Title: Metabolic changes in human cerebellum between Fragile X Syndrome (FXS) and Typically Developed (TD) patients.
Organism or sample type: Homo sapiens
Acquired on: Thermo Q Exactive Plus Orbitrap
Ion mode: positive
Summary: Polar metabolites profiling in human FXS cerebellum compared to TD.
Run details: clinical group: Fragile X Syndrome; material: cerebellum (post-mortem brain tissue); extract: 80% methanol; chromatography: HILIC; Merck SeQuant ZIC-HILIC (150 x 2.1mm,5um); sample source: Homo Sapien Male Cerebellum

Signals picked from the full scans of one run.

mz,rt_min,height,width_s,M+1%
118.123,6.32,2.8e5,203,7
145.170,6.32,2.2e5,7,-
194.085,6.32,2.0e5,149,-
122.081,6.34,3.5e6,15,-
187.108,6.34,1.8e6,18,9
174.039,6.34,2.8e5,13,-
104.071,6.37,5.8e5,37,-
115.123,6.39,7.8e5,38,-
156.981,6.39,7.7e5,18,-
203.139,6.39,3.8e5,12,11
171.113,6.42,1.3e6,13,-
122.081,6.44,3.7e6,22,-
118.086,6.49,5.0e6,13,6
72.081,6.49,1.8e6,15,5
95.061,6.49,3.6e5,12,-
139.123,6.49,3.6e5,34,-
90.092,6.54,5.4e5,15,7
92.037,6.54,3.7e5,16,-
116.070,6.54,2.5e5,9,-
217.118,6.59,3.7e5,19,11
284.099,6.61,9.0e5,12,10
171.113,6.64,1.2e6,44,-
130.159,6.64,9.4e5,7,-
75.100,6.64,3.3e5,9,-
310.176,6.64,2.5e5,19,15
87.092,6.64,2.1e5,184,-
88.076,6.66,4.8e6,18,5
104.071,6.68,4.9e5,12,-
156.991,6.73,1.5e6,28,-
116.071,6.76,3.7e7,12,6
74.097,6.76,7.1e6,22,-
70.066,6.76,9.9e5,9,8
130.159,6.76,9.7e5,19,-
189.123,6.81,6.0e5,12,9
250.051,6.83,9.3e5,20,7
165.055,6.83,8.8e5,10,8
136.076,6.83,7.7e5,10,9
72.081,6.83,5.5e5,19,-
182.081,6.86,4.3e6,13,9
122.081,6.86,3.4e6,9,-
129.102,6.86,5.0e5,64,-
170.092,6.86,3.5e5,32,8
95.061,6.86,3.2e5,42,8
123.044,6.86,2.5e5,10,-
156.981,6.90,6.7e5,9,-
74.097,6.93,6.6e6,7,-
104.071,6.93,5.3e5,18,-
92.037,6.95,3.7e5,9,-
218.113,6.95,2.9e5,16,8
122.081,6.98,3.2e6,7,-
156.991,6.98,1.7e6,7,-
88.076,7.00,4.9e6,6,-
162.112,7.00,2.5e6,4,-
229.155,7.00,3.6e5,13,13
74.097,7.03,6.9e6,4,-
90.092,7.03,4.8e5,20,-
115.123,7.07,5.7e5,10,-
72.081,7.12,5.1e5,18,-
111.092,7.12,5.0e5,12,-
162.112,7.15,2.6e7,12,7
122.081,7.15,3.3e6,19,-
156.991,7.15,1.9e6,19,5
90.092,7.17,4.9e5,20,-
92.037,7.17,3.6e5,29,-
123.040,7.17,2.8e5,89,-
74.097,7.20,7.0e6,25,-
146.118,7.20,6.8e5,12,7
173.092,7.20,5.9e5,15,9
160.133,7.20,3.8e5,12,10
385.128,7.20,2.6e5,12,16
88.076,7.22,5.0e6,23,-
115.123,7.22,5.8e5,7,-
244.129,7.25,3.6e5,15,11
274.187,7.25,2.6e5,15,12
104.071,7.29,6.6e5,15,-
72.081,7.29,4.4e5,6,-
139.123,7.29,3.2e5,19,-
95.061,7.32,2.8e5,9,-
88.076,7.39,4.6e6,10,-
203.103,7.42,3.2e5,16,9
247.058,7.42,2.7e5,10,-
74.097,7.46,6.9e6,7,-
171.113,7.46,1.0e6,12,-
174.957,7.51,2.1e5,18,-
123.055,7.51,2.1e5,41,-
111.092,7.54,5.1e5,20,-
262.128,7.54,3.3e5,10,10
212.095,7.56,1.4e7,152,7
74.097,7.56,7.3e6,4,5
205.068,7.56,1.4e6,16,7
257.153,7.59,2.2e5,34,-
111.092,7.61,5.4e5,20,-
74.097,7.68,7.1e6,10,-
88.076,7.71,4.7e6,7,-
247.140,7.71,2.9e5,12,11
106.087,7.73,2.5e5,17,-
263.074,7.78,2.0e5,16,-
122.081,7.81,3.1e6,15,-
156.991,7.81,1.7e6,57,-
250.051,7.81,7.0e5,15,-
176.092,7.81,3.7e5,12,9
92.037,7.81,3.6e5,15,-
310.113,7.81,2.7e5,10,16
120.066,7.83,2.3e6,7,4
114.066,7.85,4.7e5,9,-
102.055,7.85,3.5e5,10,-
74.061,7.85,3.0e5,10,-
214.012,7.85,2.4e5,10,-
118.086,7.88,4.6e5,16,-
72.081,7.88,4.6e5,16,-
132.077,7.90,4.5e8,4,-
74.097,7.90,8.2e6,29,-
90.055,7.90,4.9e6,4,-
132.070,7.95,2.7e6,17,10
132.060,7.95,1.4e6,10,-
133.080,7.97,4.6e7,4,2
132.081,7.97,6.1e6,16,-
132.026,7.97,1.1e6,13,-
136.048,7.97,4.4e5,14,-
87.056,7.97,3.3e5,6,-
136.022,7.97,3.1e5,349,-
119.086,7.97,2.8e5,23,-
343.164,8.00,8.3e5,23,-
72.056,8.00,2.2e5,11,-
132.077,8.02,1.1e9,13,0
133.080,8.02,5.3e7,14,1
90.055,8.02,1.4e7,13,5
133.074,8.02,1.2e7,10,4
263.146,8.02,7.6e6,11,9
154.058,8.02,7.8e5,14,-
537.194,8.02,5.5e5,9,-
170.033,8.02,5.3e5,14,-
115.050,8.02,4.7e5,10,-
285.128,8.02,2.5e5,11,-
258.110,8.05,3.9e7,14,9
114.066,8.05,5.6e6,13,6
280.092,8.05,2.1e6,16,14
389.179,8.05,1.7e6,11,13
296.066,8.05,1.2e6,17,-
104.107,8.05,9.6e5,17,-
87.079,8.05,2.7e5,13,-
133.074,8.07,1.0e7,6,5
258.096,8.09,2.4e5,9,-
96.081,8.09,2.3e5,166,-
129.066,8.14,6.9e6,12,5
83.061,8.14,8.5e5,10,-
264.119,8.14,3.6e5,13,-
92.037,8.19,4.1e5,245,-
191.040,8.19,2.6e5,10,-
130.045,8.19,2.6e5,6,-
123.055,8.19,2.1e5,10,-
101.071,8.21,8.8e5,7,-
348.070,8.21,6.4e5,13,12
104.071,8.21,3.7e5,13,-
151.048,8.21,2.7e5,16,-
146.092,8.21,2.5e5,4,-
74.097,8.24,7.8e6,6,-
113.108,8.24,3.0e6,51,-
169.058,8.24,2.6e6,12,5
185.032,8.24,7.2e5,17,-
244.022,8.24,3.3e5,17,10
147.076,8.26,6.7e7,16,6
84.045,8.26,6.6e6,14,5
171.076,8.26,1.3e6,16,9
100.112,8.26,6.8e5,28,-
133.061,8.26,3.0e5,6,-
130.050,8.29,4.5e7,16,6
101.071,8.29,8.6e5,9,-
146.092,8.31,8.1e5,10,8
148.073,8.31,5.4e5,16,-
147.071,8.31,5.2e5,14,-
89.079,8.31,2.7e5,168,-
358.164,8.31,2.3e5,14,-
126.022,8.34,5.7e6,13,2
147.072,8.34,4.3e5,7,-
130.045,8.34,2.9e5,14,-
148.004,8.34,2.3e5,16,-
74.097,8.36,7.7e6,6,-
133.061,8.41,5.0e5,15,-
261.144,8.41,2.3e5,15,12
169.986,8.41,2.3e5,19,-
122.081,8.43,2.5e6,10,-
130.159,8.46,9.3e5,55,-
74.097,8.48,6.8e6,6,-
87.045,8.48,6.3e5,4,-
104.071,8.50,5.1e6,4,-
86.061,8.53,1.7e6,6,-
190.071,8.53,8.9e5,13,8
123.041,8.53,3.2e5,103,-
235.129,8.53,2.0e5,15,-
104.071,8.55,1.6e7,4,0
87.045,8.55,5.1e6,13,-
156.991,8.55,1.8e6,7,-
264.119,8.58,4.4e5,13,10
118.086,8.60,4.1e5,13,-
104.071,8.63,2.1e7,7,0
86.061,8.63,4.4e6,9,5
105.074,8.63,9.8e5,12,9
88.048,8.63,2.2e5,12,-
128.071,8.63,2.1e5,10,-
256.093,8.65,3.4e5,15,11
102.055,8.70,6.5e5,4,-
118.061,8.70,5.9e5,6,-
106.050,8.70,4.9e5,15,-
315.158,8.70,2.4e5,10,-
88.076,8.72,5.0e6,23,-
84.045,8.72,3.5e6,6,6
308.091,8.72,3.1e6,13,10
330.073,8.72,7.1e5,10,10
365.105,8.72,3.4e5,33,12
346.047,8.72,3.2e5,9,-
192.024,8.72,2.3e5,12,-
133.076,8.72,2.3e5,7,-
333.169,8.72,2.2e5,12,-
250.051,8.75,2.0e6,17,8
100.112,8.75,6.7e5,66,-
83.061,8.75,3.2e5,73,-
74.097,8.77,7.6e6,19,5
216.063,8.77,4.8e6,12,5
238.045,8.77,1.4e6,12,6
234.077,8.77,1.1e6,17,8
254.019,8.77,6.7e5,10,6
198.053,8.77,5.2e5,12,9
351.033,8.77,4.3e5,12,-
245.007,8.77,4.0e5,13,-
95.061,8.77,3.3e5,83,-
171.076,8.77,2.9e5,14,-
384.115,8.77,2.4e5,9,-
148.060,8.80,4.0e7,12,0
130.050,8.80,1.1e7,12,5
122.081,8.80,3.4e6,19,-
149.064,8.80,2.3e6,12,3
102.055,8.80,1.8e6,12,5
399.144,8.80,2.2e5,15,21
140.986,8.80,2.1e5,41,-
89.108,8.80,2.0e5,51,-
246.156,8.82,1.3e6,12,9
184.073,8.84,2.6e7,13,5
176.103,8.84,1.9e6,7,7
176.055,8.84,1.0e6,9,8
198.037,8.84,6.2e5,10,-
262.050,8.84,5.9e5,12,-
222.029,8.84,3.6e5,12,-
158.045,8.84,3.5e5,9,-
159.076,8.87,1.1e6,12,7
218.150,8.87,7.9e5,13,11
206.055,8.87,6.5e5,13,5
90.092,8.87,5.1e5,20,-
276.166,8.87,2.6e5,13,-
198.085,8.87,2.5e5,12,-
72.081,8.89,3.9e5,20,-
74.097,8.92,7.0e6,6,-
88.076,8.92,4.5e6,7,-
220.019,8.92,2.2e5,16,-
134.045,8.94,1.3e6,9,4
162.076,8.94,2.6e5,12,-
88.076,8.97,4.5e6,6,-
241.129,8.97,3.5e6,12,11
156.077,8.97,3.1e6,10,6
110.072,8.97,5.1e5,13,6
223.119,8.97,2.1e5,12,-
230.991,8.99,6.3e5,13,6
228.028,8.99,2.7e5,13,-
187.001,9.01,3.5e5,13,9
74.097,9.09,6.8e6,6,-
123.040,9.11,3.4e5,10,-
122.081,9.19,2.3e6,6,-
489.115,9.19,3.0e5,12,19
232.129,9.21,3.5e5,12,12
245.113,9.28,2.9e5,13,11
156.991,9.33,2.0e6,13,-
132.077,9.40,5.0e5,6,-
122.081,9.45,2.2e6,9,-
241.031,9.45,2.2e5,13,-
74.097,9.48,7.3e6,16,-
88.076,9.48,4.9e6,35,-
90.092,9.48,4.6e5,16,-
204.134,9.48,2.2e5,13,-
234.145,9.53,2.1e5,10,-
122.081,9.55,2.4e6,7,-
156.991,9.55,1.9e6,9,-
142.026,9.55,1.3e6,12,3
164.008,9.55,4.3e5,16,-
232.140,9.55,2.5e5,20,15
104.107,9.62,3.0e6,6,-
335.073,9.70,2.1e5,12,16
74.097,9.72,6.7e6,7,-
278.017,9.72,2.7e5,13,-
113.108,9.75,2.3e6,116,-
234.077,9.75,1.3e6,12,7
250.051,9.75,7.9e5,26,-
233.149,9.75,5.3e5,9,11
90.092,9.75,4.6e5,18,-
156.991,9.77,1.9e6,13,-
203.053,9.77,4.6e5,12,8
104.071,9.77,4.1e5,47,-
95.061,9.77,2.9e5,20,-
104.107,9.82,3.3e7,7,0
74.097,9.82,7.3e6,22,-
122.081,9.82,3.6e6,15,-
105.111,9.82,1.9e6,16,3
233.113,9.82,5.4e5,10,8
304.161,9.82,2.2e5,12,14
118.086,9.87,3.8e5,18,-
95.061,9.92,3.1e5,25,-
74.097,9.94,7.1e6,6,-
88.076,9.94,4.8e6,9,-
90.092,9.97,5.0e5,9,-
118.086,9.97,3.6e5,57,-
83.061,9.97,2.8e5,34,-
236.957,10.04,2.5e5,37,-
133.076,10.04,2.5e5,105,-
142.948,10.06,2.2e5,59,-
74.097,10.09,6.8e6,7,-
88.076,10.09,5.0e6,41,-
156.991,10.14,2.0e6,67,-
122.081,10.16,2.4e6,13,-
364.065,10.23,2.4e5,13,10
74.097,10.28,7.0e6,15,-
122.081,10.33,2.3e6,7,-
90.092,10.33,4.4e5,13,-
104.071,10.38,3.1e5,134,-
483.015,10.38,2.1e5,12,20
88.076,10.40,4.6e6,7,5
305.098,10.43,1.7e6,12,11
350.156,10.43,1.0e6,10,15
148.060,10.43,5.7e5,12,5
327.080,10.43,4.0e5,12,12
123.040,10.48,2.8e5,9,-
88.076,10.50,4.8e6,7,-
122.081,10.53,2.2e6,7,-
203.150,10.53,1.0e6,18,10
74.097,10.55,6.8e6,25,-
122.081,10.65,2.1e6,15,-
261.037,10.67,3.3e5,12,-
88.076,10.75,4.8e6,16,-
74.097,10.77,6.8e6,19,-
95.061,10.77,2.7e5,105,-
90.092,10.80,4.4e5,22,-
123.041,10.84,3.6e5,22,-
136.022,10.94,2.2e5,85,11
118.086,10.99,3.2e5,10,-
132.077,10.99,2.0e5,6,-
74.097,11.01,6.3e6,7,-
83.061,11.01,2.6e5,18,-
89.080,11.11,2.3e5,40,-
74.097,11.14,6.5e6,9,-
113.108,11.14,2.0e6,23,-
90.092,11.21,4.6e5,16,6
74.097,11.23,6.7e6,12,-
156.991,11.26,2.0e6,20,-
83.061,11.36,2.7e5,186,-
88.076,11.43,4.8e6,7,-
113.108,11.45,2.0e6,39,-
74.097,11.62,6.7e6,23,-
161.128,11.70,2.8e5,19,-
122.081,11.72,1.9e6,13,-
156.991,11.74,2.2e6,29,-
158.986,11.74,8.2e5,171,-
88.076,11.79,4.7e6,9,-
136.022,11.82,2.5e5,113,-
123.041,11.94,3.4e5,82,-
118.086,11.96,3.5e5,7,-
156.991,11.99,2.0e6,32,-
90.092,11.99,4.4e5,10,-
122.081,12.01,1.8e6,6,-
158.986,12.01,8.5e5,113,-
133.076,12.03,2.9e5,141,13
74.097,12.06,6.9e6,9,-
118.086,12.13,3.3e5,42,-
74.097,12.23,6.2e6,6,-
123.041,12.28,3.3e5,23,-
74.097,12.30,7.2e6,25,-
90.092,12.30,4.6e5,16,-
130.086,12.33,2.7e5,6,-
88.076,12.40,5.1e6,26,-
113.108,12.45,1.9e6,35,-
123.055,12.47,3.3e5,335,-
95.061,12.47,2.6e5,32,-
90.092,12.49,4.6e5,12,-
122.081,12.52,1.9e6,29,-
147.113,12.52,1.5e6,12,7
130.086,12.52,7.7e5,17,6
250.051,12.52,3.4e5,17,9
104.071,12.52,2.9e5,93,-
84.081,12.52,2.1e5,20,-
95.061,12.57,2.8e5,13,-
90.092,12.66,4.9e5,13,-
74.097,12.69,7.1e6,4,-
123.041,12.69,3.4e5,28,-
113.108,12.71,1.9e6,78,-
74.097,12.78,7.0e6,13,-
175.119,12.78,1.9e6,6,-
322.077,12.78,2.1e5,12,13
90.092,12.81,4.7e5,12,-
74.097,12.83,6.6e6,9,-
111.092,12.83,4.1e5,167,-
74.097,12.91,6.7e6,7,-
197.101,12.98,2.6e5,19,-
175.119,13.00,7.9e6,17,7
